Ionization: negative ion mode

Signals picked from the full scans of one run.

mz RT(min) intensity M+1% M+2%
361.029 1.27 9.8e1 - -
456.947 1.27 6.0e1 - -
388.035 1.27 4.5e1 - -
565.038 1.29 8.2e1 - -
362.019 1.29 5.5e1 - -
423.029 1.30 1.4e2 - -
819.009 1.30 1.1e2 - -
422.020 1.31 8.6e2 - -
424.020 1.31 1.6e2 - -
337.074 1.34 5.8e1 - -
690.012 1.34 1.0e2 27 28
1114.047 1.34 5.9e1 - -
770.970 1.35 1.2e2 - -
439.978 1.35 5.1e1 - -
755.006 1.36 2.1e3 24 31
358.592 1.36 2.9e2 - -
358.473 1.36 2.5e2 - -
1130.007 1.36 2.3e2 - -
259.011 1.36 1.7e2 9 -
759.002 1.36 9.6e1 29 -
1151.998 1.36 8.9e1 51 -
248.847 1.36 7.4e1 - -
868.939 1.36 6.9e1 - -
1133.002 1.36 6.1e1 83 -
438.982 1.36 5.0e1 - -
771.966 1.37 1.1e2 55 -
1128.998 1.37 1.0e2 - -
248.843 1.37 7.2e1 - -
1129.996 1.38 2.3e2 55 67
740.028 1.38 5.1e1 - -
361.036 1.39 1.7e2 - -
161.986 1.40 1.2e2 - -
637.098 1.40 8.6e1 - -
137.007 1.40 4.8e1 - -
357.988 1.41 3.5e3 - -
362.028 1.41 8.4e1 - -
1421.137 1.42 9.6e1 - -
1028.136 1.42 8.0e1 - -
1077.039 1.42 6.0e1 - -
718.036 1.43 1.9e2 - -
1024.133 1.44 1.1e3 41 36
1421.123 1.44 9.9e1 52 60
815.983 1.45 7.3e1 44 49
720.015 1.45 5.3e1 - -
210.087 1.45 4.5e1 - -
718.027 1.46 1.7e2 - -
719.041 1.46 1.1e2 - -
1690.245 1.46 5.9e1 - -
665.102 1.47 1.8e2 - -
128.034 1.47 4.4e1 - -
703.060 1.48 2.1e2 31 30
457.959 1.48 8.7e1 - -
307.079 1.48 6.9e1 - -
143.045 1.48 5.2e1 - -
306.072 1.49 4.1e2 - -
272.086 1.49 1.3e2 - -
344.026 1.49 6.3e1 - -
689.063 1.49 4.8e1 - -
254.076 1.50 7.2e1 18 -
137.009 1.51 5.1e1 - -
759.004 1.52 6.3e1 - -
540.048 1.55 1.9e2 18 -
1021.126 1.56 1.5e2 48 26
692.001 1.59 4.4e1 - -
345.906 1.60 4.5e1 - -
739.041 1.62 2.3e2 - -
758.009 1.62 1.5e2 59 -
1136.015 1.63 4.6e1 - -
767.978 1.64 6.5e1 - -
772.972 1.65 9.8e1 - -
345.911 1.65 4.5e1 - -
741.015 1.66 2.9e2 - -
1100.051 1.66 8.3e1 - -
743.010 1.66 7.2e1 36 -
868.938 1.67 8.4e1 52 -
867.932 1.67 8.1e1 - -
1116.021 1.67 4.8e1 - -
362.028 1.67 1.2e2 - -
240.999 1.67 1.0e2 - -
195.972 1.67 5.9e1 - -
358.594 1.68 1.0e3 - -
358.468 1.68 9.5e2 - -
437.980 1.68 6.8e2 13 19
690.008 1.68 2.0e2 30 -
358.313 1.68 1.6e2 - -
290.985 1.68 8.7e1 9 -
241.001 1.68 8.3e1 - -
834.960 1.68 5.2e1 - -
520.072 1.68 4.7e1 20 -
359.016 1.69 2.2e3 - -
360.012 1.69 2.0e3 - -
769.963 1.69 8.6e2 28 26
1130.003 1.69 6.8e2 52 56
717.052 1.69 6.5e2 29 26
1128.998 1.69 3.8e2 - -
259.010 1.69 3.1e2 10 -
361.040 1.69 2.3e2 - -
161.985 1.69 2.3e2 - -
274.988 1.69 1.9e2 14 -
797.010 1.69 1.2e2 - -
290.981 1.69 9.5e1 - -
1114.039 1.69 9.5e1 - -
742.022 1.69 9.1e1 72 -
1135.004 1.69 6.3e1 - -
850.929 1.69 5.8e1 50 56
849.920 1.69 5.5e1 - -
773.967 1.69 5.1e1 - -
179.998 1.69 5.1e1 - -
637.098 1.70 1.3e2 28 23
767.963 1.70 6.8e1 - -
1116.038 1.70 4.9e1 - -
739.034 1.71 2.5e2 33 -
116.017 1.71 1.9e2 6 -
227.021 1.71 6.3e1 - -
1076.097 1.71 4.8e1 - -
195.030 1.72 7.6e1 - -
1101.052 1.72 4.5e1 - -
248.846 1.73 9.1e1 - -
527.956 1.73 4.4e1 - -
388.037 1.75 1.6e2 - -
456.940 1.75 1.1e2 - -
428.946 1.75 5.3e1 - -
330.117 1.84 9.4e1 - -
764.209 1.87 9.9e1 62 -
390.051 1.87 6.6e1 - -
765.227 1.88 4.6e1 - -
664.044 1.89 9.0e1 - -
180.063 1.89 8.2e1 - -
649.092 1.89 5.3e1 40 25
631.171 1.89 5.1e1 - -
611.135 1.90 9.2e2 29 14
665.053 1.90 1.1e2 - -
664.054 1.90 8.0e1 - -
513.143 1.91 1.5e2 26 -
326.106 1.92 5.3e1 - -
515.155 1.97 1.6e2 25 -
645.180 1.97 1.4e2 24 -
763.204 1.99 2.6e2 34 -
450.051 2.00 4.9e1 - -
647.194 2.02 1.5e2 23 -
130.085 2.06 5.4e1 - -
685.178 2.07 8.7e1 25 -
645.183 2.10 1.2e2 25 -
137.007 2.10 5.1e1 - -
340.124 2.20 1.0e2 - -
500.136 2.24 1.8e2 - -
137.009 2.29 4.8e1 - -
372.029 2.30 1.8e3 - -
373.042 2.30 3.4e2 - -
374.037 2.31 2.9e2 13 -
536.105 2.32 3.0e2 - -
537.115 2.32 7.9e1 - -
137.006 2.33 4.6e1 - -
464.065 2.40 3.6e2 16 20
481.052 2.40 9.9e1 - -
224.051 2.41 3.6e2 - -
163.038 2.41 1.1e2 - -
180.062 2.41 4.7e1 - -
502.017 2.42 4.3e1 - -
208.057 2.44 1.8e2 12 -
179.035 2.44 5.9e1 - -
341.084 2.44 2.3e2 - -
303.070 2.46 1.6e2 - -
404.064 2.46 1.3e2 - -
343.102 2.53 4.4e1 - -
309.063 2.54 9.3e1 - -
374.054 2.55 2.0e2 19 -
164.069 2.56 1.1e2 - -
341.081 2.57 4.5e1 - -
338.084 2.58 1.8e2 - -
463.044 2.58 1.3e2 - -
504.939 2.58 1.1e2 - -
813.056 2.58 6.5e1 - -
176.032 2.58 5.4e1 - -
407.028 2.59 1.1e3 - -
408.021 2.59 1.1e3 - -
422.020 2.59 4.7e2 15 17
479.036 2.59 1.3e2 26 -
835.046 2.60 4.9e1 - -
382.096 2.66 6.9e1 - -
684.052 2.66 2.7e2 - -
413.987 2.66 1.4e2 - -
631.146 2.66 1.1e2 - -
316.072 2.67 4.4e2 20 -
414.990 2.67 1.5e2 - -
459.987 2.67 8.2e1 - -
153.016 2.67 6.1e1 - -
152.009 2.67 5.6e1 - -
686.068 2.67 5.5e1 - -
374.052 2.68 5.6e2 - -
376.056 2.68 8.6e1 - -
322.089 2.69 5.4e1 - -
138.054 2.77 8.4e1 - -
404.001 2.84 1.1e2 - -
478.077 2.87 1.5e3 20 18
137.007 2.90 5.3e1 - -
385.106 2.92 5.9e1 - -
447.112 2.94 4.4e1 - -
727.185 2.97 2.8e2 - -
386.054 2.98 2.9e2 - -
429.134 3.03 4.7e1 - -
408.037 3.10 7.7e1 - -
420.040 3.14 1.4e2 - -
436.036 3.14 1.3e2 - -
508.089 3.15 7.8e2 20 18
511.099 3.15 4.3e1 - -
323.128 3.16 8.0e2 - -
422.051 3.17 4.6e1 - -
285.057 3.21 1.7e2 - -
161.078 3.22 1.7e2 - -
135.044 3.24 5.5e1 - -
388.072 3.30 8.7e1 - -
551.169 3.31 2.4e2 30 -
137.006 3.34 5.9e1 - -
591.017 3.38 2.4e2 - -
1038.102 3.38 8.4e1 65 52
493.086 3.39 2.9e3 - -
494.093 3.39 2.5e3 - -
495.089 3.39 3.8e2 39 -
993.060 3.39 2.7e2 - -
985.204 3.39 2.0e2 40 -
964.122 3.39 1.0e2 - -
940.152 3.40 8.0e2 41 32
428.101 3.40 3.3e2 - -
572.056 3.40 2.7e2 - -
1442.131 3.40 1.9e2 - -
860.194 3.40 1.5e2 57 37
1444.135 3.40 9.4e1 - -
933.067 3.40 8.6e1 - -
978.103 3.40 5.1e1 - -
529.009 3.40 4.9e1 - -
597.928 3.40 4.5e1 - -
1446.129 3.40 4.4e1 - -
447.682 3.41 1.1e3 - -
815.144 3.41 8.1e2 37 22
895.102 3.41 6.4e2 41 34
447.544 3.41 5.1e2 - -
450.042 3.41 4.1e2 - -
527.006 3.41 3.3e2 - -
479.039 3.41 3.1e2 21 20
388.069 3.41 2.9e2 - -
259.010 3.41 1.1e2 - -
1399.084 3.41 9.1e1 - -
545.017 3.41 6.9e1 - -
477.028 3.41 6.0e1 - -
996.061 3.41 4.5e1 - -
948.012 3.42 3.9e2 46 35
463.044 3.42 1.7e2 21 24
917.083 3.42 1.6e2 38 92
445.034 3.42 8.1e1 - -
248.848 3.42 8.0e1 - -
274.986 3.42 5.8e1 - -
546.981 3.42 5.3e1 - -
545.968 3.42 1.9e2 - -
223.057 3.44 3.8e2 - -
451.046 3.44 2.4e2 20 14
537.185 3.44 5.2e1 - -
385.110 3.45 1.2e2 - -
551.167 3.49 5.4e1 - -
388.069 3.53 3.3e2 - -
446.107 3.55 1.6e2 - -
756.196 3.56 1.0e2 40 -
191.033 3.56 9.9e1 - -
137.005 3.59 5.2e1 - -
609.138 3.60 5.1e1 - -
492.090 3.61 5.5e1 - -
521.199 3.68 6.8e1 - -
683.237 3.69 5.1e1 - -
508.089 3.70 1.7e2 - -
455.101 3.71 4.5e1 - -
763.154 3.74 4.6e1 - -
739.190 3.75 6.7e3 32 9
838.118 3.75 2.4e2 - -
839.123 3.75 2.3e2 38 21
792.109 3.75 1.3e2 62 -
1133.291 3.75 9.8e1 52 -
802.192 3.75 8.9e1 - -
857.131 3.75 6.4e1 52 -
807.181 3.75 5.4e1 33 -
593.141 3.75 5.3e1 - -
1085.287 3.75 2.6e2 53 22
223.059 3.75 4.6e1 - -
443.994 3.76 8.3e1 35 -
514.156 3.80 1.0e2 - -
450.047 3.80 8.3e1 - -
434.054 3.81 6.9e1 - -
530.028 3.83 4.1e2 - -
811.288 3.83 6.5e1 - -
386.105 3.84 2.1e3 - -
205.039 3.84 1.5e3 - -
771.218 3.84 8.9e2 38 -
1210.253 3.84 5.8e2 97 48
387.118 3.84 4.7e2 - -
871.146 3.84 4.4e2 40 43
265.068 3.84 2.8e2 - -
164.044 3.84 2.4e2 17 -
325.088 3.84 2.3e2 15 -
224.062 3.84 2.3e2 - -
1596.367 3.84 1.7e2 - -
795.184 3.84 1.3e2 34 -
1158.342 3.84 1.3e2 - -
501.079 3.84 1.2e2 - -
870.142 3.84 1.1e2 - -
221.079 3.84 8.9e1 - -
483.077 3.84 8.6e1 - -
388.115 3.84 7.6e1 - -
875.151 3.84 7.0e1 - -
385.575 3.84 5.7e1 - -
326.097 3.84 5.5e1 - -
1182.300 3.84 4.4e1 - -
223.052 3.85 1.4e3 - -
824.130 3.85 8.1e2 48 19
247.055 3.85 7.1e2 - -
190.022 3.85 4.3e2 13 -
206.053 3.85 3.1e2 - -
769.206 3.85 2.5e2 48 -
607.157 3.85 1.4e2 - -
295.079 3.85 1.3e2 - -
473.084 3.85 1.0e2 - -
427.099 3.85 9.8e1 - -
822.138 3.85 6.3e1 - -
367.100 3.85 5.7e1 - -
116.926 3.85 5.2e1 - -
551.168 3.86 3.0e2 - -
526.037 3.86 6.1e1 - -
860.118 3.86 5.9e1 - -
528.035 3.86 5.5e1 - -
531.033 3.86 2.2e2 25 24
477.186 3.87 7.7e1 - -
594.152 3.87 5.6e1 - -
419.121 3.87 5.2e1 - -
593.140 3.88 1.8e2 - -
468.146 3.88 1.4e2 32 -
755.193 3.89 5.5e1 - -
232.070 3.90 2.0e2 - -
498.074 3.92 6.1e1 - -
477.033 3.93 4.3e3 - -
478.051 3.93 1.5e3 - -
479.053 3.93 1.0e3 - -
873.153 3.93 2.3e2 37 52
575.971 3.93 2.0e2 24 -
493.052 3.93 2.0e2 - -
861.164 3.93 1.2e2 41 -
510.059 3.93 6.8e1 - -
511.057 3.93 6.5e1 - -
711.103 3.93 4.9e1 - -
481.052 3.94 3.8e2 22 -
509.048 3.94 2.9e2 - -
525.045 3.94 6.9e1 - -
137.007 3.94 5.4e1 - -
475.047 3.94 4.8e1 - -
506.112 3.95 4.9e2 - -
508.112 3.95 9.6e1 - -
389.119 3.96 1.6e2 - -
551.169 3.97 1.0e2 - -
577.147 3.97 1.9e2 - -
771.213 3.97 8.1e1 - -
785.204 3.97 6.3e1 - -
549.079 3.97 6.0e1 - -
386.109 3.98 8.5e2 20 -
223.056 3.98 7.2e2 - -
609.136 3.98 6.5e2 31 -
824.133 3.98 5.6e2 66 -
247.057 3.98 3.2e2 - -
484.025 3.98 2.8e2 48 10
190.023 3.98 1.7e2 - -
265.066 3.98 1.2e2 - -
224.063 3.98 1.0e2 - -
325.089 3.98 8.5e1 - -
205.045 3.99 7.2e2 18 -
519.180 3.99 1.5e2 - -
164.045 3.99 1.1e2 - -
455.073 3.99 7.7e1 - -
530.034 3.99 6.9e1 - -
769.212 3.99 6.7e1 50 -
474.001 3.99 5.0e1 - -
681.229 4.00 1.5e2 - -
431.186 4.03 3.5e2 23 -
484.095 4.03 1.1e2 - -
352.098 4.03 6.1e1 - -
991.350 4.04 6.3e1 - -
369.077 4.05 2.2e2 - -
474.108 4.09 5.2e1 - -
755.193 4.11 1.3e2 - -
533.156 4.13 1.5e2 22 -
1341.321 4.15 3.7e2 65 26
825.229 4.15 1.3e2 - -
567.127 4.15 6.9e1 - -
267.086 4.15 4.5e1 - -
657.156 4.16 7.2e1 51 -
648.150 4.17 3.6e2 79 -
460.125 4.17 1.4e2 - -
1359.331 4.17 6.4e1 - -
352.097 4.18 1.2e2 - -
369.078 4.18 8.2e1 - -
513.203 4.19 3.4e2 32 -
551.170 4.21 6.6e1 - -
518.155 4.25 5.6e1 - -
692.058 4.26 1.2e2 - -
662.201 4.26 4.9e1 - -
